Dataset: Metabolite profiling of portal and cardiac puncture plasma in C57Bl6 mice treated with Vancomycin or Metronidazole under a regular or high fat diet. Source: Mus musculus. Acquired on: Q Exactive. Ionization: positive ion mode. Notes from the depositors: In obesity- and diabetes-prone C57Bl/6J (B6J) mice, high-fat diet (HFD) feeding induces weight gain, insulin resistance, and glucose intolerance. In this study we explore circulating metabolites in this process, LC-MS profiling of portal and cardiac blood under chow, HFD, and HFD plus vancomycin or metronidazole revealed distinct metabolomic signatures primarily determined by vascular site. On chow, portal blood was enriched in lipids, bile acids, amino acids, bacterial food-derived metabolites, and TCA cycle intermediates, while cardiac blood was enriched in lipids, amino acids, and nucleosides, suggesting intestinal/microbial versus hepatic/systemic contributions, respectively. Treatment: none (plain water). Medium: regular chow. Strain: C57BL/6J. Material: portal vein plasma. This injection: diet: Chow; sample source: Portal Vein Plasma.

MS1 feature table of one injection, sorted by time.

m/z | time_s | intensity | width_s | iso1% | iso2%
276.178 | 519 | 2.1e5 | 3 | 16 | -
584.352 | 519 | 1.4e6 | 10 | 25 | 2
245.159 | 519 | 5.2e5 | 4 | 11 | -
256.211 | 520 | 9.3e5 | 3 | - | -
167.012 | 520 | 4.0e5 | 23 | - | -
253.182 | 520 | 2.6e5 | 4 | 30 | -
128.018 | 520 | 1.5e6 | 2 | - | -
110.008 | 520 | 1.4e6 | 2 | - | -
261.142 | 521 | 7.9e5 | 4 | 11 | -
195.122 | 521 | 7.4e5 | 458 | - | -
346.026 | 521 | 2.1e5 | 3 | - | -
330.052 | 521 | 3.2e5 | 4 | 13 | -
152.035 | 521 | 1.6e6 | 7 | - | -
152.038 | 521 | 6.6e5 | 5 | - | -
284.206 | 521 | 4.1e5 | 4 | - | -
171.043 | 521 | 2.0e5 | 5 | - | -
276.117 | 522 | 1.6e6 | 4 | 13 | -
85.028 | 522 | 8.0e5 | 1 | - | -
94.044 | 522 | 7.2e5 | 4 | - | -
146.029 | 522 | 2.1e5 | 3 | - | -
153.032 | 522 | 2.0e6 | 7 | 6 | -
244.211 | 522 | 2.0e6 | 4 | 14 | -
82.537 | 522 | 2.8e5 | 1 | - | -
100.111 | 522 | 2.0e5 | 4 | - | -
170.046 | 522 | 1.8e5 | 6 | - | -
128.018 | 522 | 2.5e6 | 6 | 6 | 15
110.008 | 522 | 2.2e6 | 5 | 16 | 20
308.071 | 522 | 1.2e6 | 6 | 14 | 12
144.981 | 522 | 2.6e5 | 23 | - | -
192.061 | 523 | 1.0e6 | 6 | - | -
129.019 | 523 | 3.7e5 | 6 | - | -
160.114 | 523 | 2.0e5 | 4 | - | -
265.013 | 523 | 4.2e5 | 4 | - | -
102.090 | 523 | 3.1e5 | 3 | - | -
167.030 | 523 | 2.4e5 | 5 | - | -
205.120 | 523 | 2.8e6 | 4 | - | -
85.028 | 523 | 1.4e6 | 3 | - | -
354.009 | 523 | 2.5e5 | 4 | - | -
146.080 | 523 | 1.8e5 | 2 | - | -
226.103 | 523 | 1.7e6 | 4 | - | -
562.339 | 523 | 4.3e5 | 4 | - | -
242.077 | 523 | 2.7e5 | 3 | - | -
640.464 | 523 | 2.1e5 | 3 | - | -
169.045 | 524 | 1.5e6 | 8 | - | -
130.085 | 524 | 1.1e6 | 5 | - | -
429.218 | 524 | 3.3e5 | 2 | - | -
145.049 | 524 | 1.2e6 | 4 | 9 | -
205.117 | 524 | 5.6e5 | 3 | - | -
100.111 | 524 | 3.3e5 | 4 | - | -
111.009 | 524 | 3.3e5 | 1 | - | -
144.101 | 524 | 2.8e5 | 3 | - | -
391.281 | 524 | 2.8e5 | 9 | - | -
153.038 | 524 | 2.2e5 | 3 | - | -
160.116 | 525 | 2.2e5 | 3 | - | -
640.473 | 525 | 1.8e5 | 2 | - | -
167.153 | 525 | 2.7e5 | 8 | - | -
145.169 | 526 | 2.7e5 | 9 | - | -
562.840 | 526 | 2.4e5 | 3 | - | -
129.065 | 526 | 5.6e5 | 5 | - | -
240.179 | 526 | 2.9e5 | 37 | - | -
248.147 | 526 | 2.6e6 | 3 | 14 | -
163.132 | 526 | 8.6e5 | 16 | - | -
353.007 | 526 | 2.7e5 | 4 | - | -
272.206 | 526 | 2.5e5 | 3 | - | -
372.992 | 526 | 2.0e5 | 4 | - | -
607.368 | 527 | 3.6e5 | 8 | - | -
370.997 | 527 | 3.5e5 | 5 | - | -
90.054 | 527 | 2.2e5 | 7 | - | -
166.052 | 527 | 2.7e6 | 5 | 4 | 5
262.163 | 527 | 2.6e6 | 4 | 14 | -
606.365 | 527 | 1.5e6 | 7 | 59 | -
188.034 | 527 | 2.9e5 | 3 | - | -
196.153 | 527 | 2.1e5 | 7 | - | -
159.075 | 528 | 5.7e5 | 3 | - | -
245.074 | 528 | 2.8e5 | 7 | - | -
104.106 | 528 | 8.4e5 | 14 | - | -
292.200 | 528 | 2.9e5 | 3 | 24 | -
125.985 | 529 | 4.4e5 | 1 | - | -
147.120 | 529 | 3.0e6 | 4 | 3 | -
132.137 | 529 | 3.3e5 | 3 | - | -
167.012 | 530 | 1.9e6 | 1 | - | -
173.077 | 530 | 2.6e5 | 7 | - | -
221.168 | 531 | 3.0e5 | 3 | 21 | -
239.062 | 531 | 1.9e5 | 4 | - | -
81.017 | 532 | 3.2e5 | 10 | - | -
132.101 | 532 | 3.1e5 | 2 | - | -
584.854 | 532 | 2.5e5 | 5 | - | -
100.111 | 532 | 2.2e5 | 6 | - | -
300.199 | 532 | 1.8e5 | 2 | - | -
189.086 | 533 | 3.1e5 | 5 | - | -
103.130 | 533 | 2.4e5 | 9 | - | -
296.053 | 533 | 1.9e5 | 3 | - | -
146.080 | 533 | 1.9e5 | 1 | - | -
158.026 | 533 | 1.1e6 | 114 | - | -
345.197 | 534 | 8.1e5 | 2 | - | -
122.546 | 534 | 5.9e5 | 3 | - | -
200.067 | 534 | 4.9e5 | 4 | - | -
248.147 | 534 | 2.0e6 | 7 | - | -
160.133 | 534 | 2.9e5 | 2 | - | -
160.118 | 534 | 2.4e5 | 5 | - | -
142.025 | 535 | 6.7e5 | 11 | - | -
103.038 | 535 | 3.1e5 | 1 | - | -
628.879 | 535 | 1.1e6 | 7 | 48 | -
84.959 | 535 | 1.6e6 | 7 | - | -
125.020 | 535 | 2.2e5 | 1 | - | -
111.038 | 535 | 6.8e5 | 6 | - | -
129.978 | 535 | 2.6e5 | 11 | - | -
628.377 | 536 | 1.6e6 | 7 | - | -
193.973 | 536 | 4.3e5 | 9 | - | -
143.996 | 536 | 2.1e6 | 16 | - | -
152.946 | 536 | 5.1e5 | 15 | - | -
145.169 | 536 | 3.4e5 | 11 | - | -
99.530 | 536 | 2.8e5 | 3 | - | -
255.942 | 536 | 2.7e5 | 7 | - | -
249.151 | 536 | 2.4e5 | 5 | - | -
102.033 | 537 | 4.9e5 | 7 | - | -
90.525 | 537 | 2.5e5 | 2 | - | -
185.022 | 537 | 1.0e6 | 10 | - | -
176.127 | 537 | 8.2e5 | 7 | 9 | -
168.015 | 537 | 4.8e5 | 11 | - | -
146.080 | 537 | 1.8e5 | 7 | - | -
171.004 | 537 | 2.5e5 | 7 | - | -
239.147 | 537 | 2.4e5 | 10 | - | -
243.181 | 538 | 9.5e5 | 4 | 29 | -
176.163 | 538 | 7.5e5 | 4 | - | -
141.065 | 538 | 8.7e5 | 5 | 9 | -
126.989 | 538 | 2.8e5 | 7 | - | -
309.135 | 538 | 1.8e5 | 4 | - | -
102.033 | 539 | 5.1e5 | 6 | - | -
140.999 | 539 | 4.1e5 | 39 | - | -
341.288 | 539 | 5.9e5 | 4 | 19 | -
160.036 | 540 | 9.6e5 | 3 | - | -
176.010 | 540 | 5.3e5 | 3 | - | -
119.089 | 540 | 1.3e6 | 1 | - | -
606.365 | 540 | 4.3e5 | 9 | 62 | -
173.077 | 540 | 2.9e5 | 9 | 6 | -
208.038 | 541 | 8.2e5 | 7 | 9 | -
650.390 | 542 | 1.4e6 | 7 | 60 | -
118.081 | 543 | 2.5e6 | 2 | - | -
118.079 | 543 | 9.9e5 | 5 | - | -
651.393 | 543 | 4.4e5 | 7 | - | -
127.122 | 543 | 4.3e5 | 4 | - | -
81.017 | 543 | 2.3e5 | 10 | - | -
156.041 | 544 | 1.7e6 | 8 | - | -
258.142 | 545 | 2.0e5 | 3 | - | -
111.039 | 545 | 2.9e5 | 2 | - | -
202.037 | 545 | 1.9e5 | 3 | - | -
374.223 | 545 | 1.8e5 | 2 | - | -
273.119 | 545 | 1.0e6 | 3 | - | -
132.101 | 545 | 5.0e5 | 8 | - | -
491.302 | 545 | 3.2e5 | 2 | - | -
167.153 | 545 | 2.9e5 | 11 | - | -
294.211 | 546 | 4.8e5 | 3 | - | -
120.086 | 546 | 1.8e5 | 5 | - | -
126.054 | 546 | 2.3e5 | 107 | - | -
90.054 | 547 | 2.0e5 | 41 | - | -
277.204 | 547 | 2.2e5 | 4 | - | -
144.981 | 547 | 2.0e5 | 9 | - | -
102.033 | 547 | 1.9e5 | 2 | - | -
276.201 | 548 | 1.8e6 | 4 | - | -
173.091 | 548 | 2.7e5 | 3 | - | -
143.153 | 548 | 4.2e5 | 38 | - | -
628.879 | 548 | 3.1e5 | 8 | - | -
672.403 | 549 | 9.9e5 | 8 | 68 | -
159.123 | 549 | 1.2e6 | 5 | 8 | -
141.113 | 549 | 2.8e5 | 4 | - | -
214.084 | 550 | 2.1e5 | 2 | - | -
161.139 | 550 | 1.6e6 | 1 | - | -
278.216 | 550 | 4.3e5 | 4 | 13 | -
157.169 | 551 | 5.8e5 | 4 | 11 | -
208.038 | 551 | 4.9e5 | 18 | - | -
243.181 | 552 | 2.6e5 | 4 | 32 | -
161.139 | 552 | 2.8e6 | 3 | 7 | -
229.117 | 552 | 5.0e5 | 6 | 12 | -
140.105 | 553 | 6.8e5 | 1 | - | -
102.127 | 553 | 2.7e6 | 12 | - | -
112.086 | 554 | 3.4e5 | 1 | - | -
298.081 | 555 | 1.0e6 | 5 | 11 | -
241.029 | 555 | 6.6e5 | 6 | 7 | 9
160.036 | 555 | 2.7e5 | 3 | 9 | -
81.017 | 555 | 2.2e5 | 166 | - | -
174.134 | 555 | 2.9e5 | 4 | - | -
650.892 | 555 | 2.7e5 | 10 | - | -
217.153 | 555 | 2.6e5 | 4 | - | -
84.959 | 556 | 5.8e5 | 5 | - | -
314.054 | 556 | 3.3e5 | 5 | - | -
110.581 | 556 | 1.9e5 | 3 | - | -
292.195 | 556 | 2.3e6 | 4 | 12 | 1
140.606 | 556 | 8.0e5 | 3 | - | -
650.390 | 556 | 4.2e5 | 10 | 35 | -
279.202 | 556 | 4.9e5 | 4 | 13 | -
112.086 | 557 | 1.3e6 | 3 | 8 | -
450.210 | 557 | 1.4e6 | 3 | 16 | 4
197.100 | 557 | 8.2e5 | 4 | - | -
349.228 | 558 | 5.3e5 | 2 | 16 | -
306.211 | 558 | 7.2e5 | 4 | 15 | -
469.291 | 558 | 1.9e5 | 8 | - | -
176.115 | 558 | 7.9e5 | 4 | 6 | -
130.097 | 558 | 3.1e5 | 4 | - | -
694.415 | 559 | 7.4e5 | 9 | 79 | -
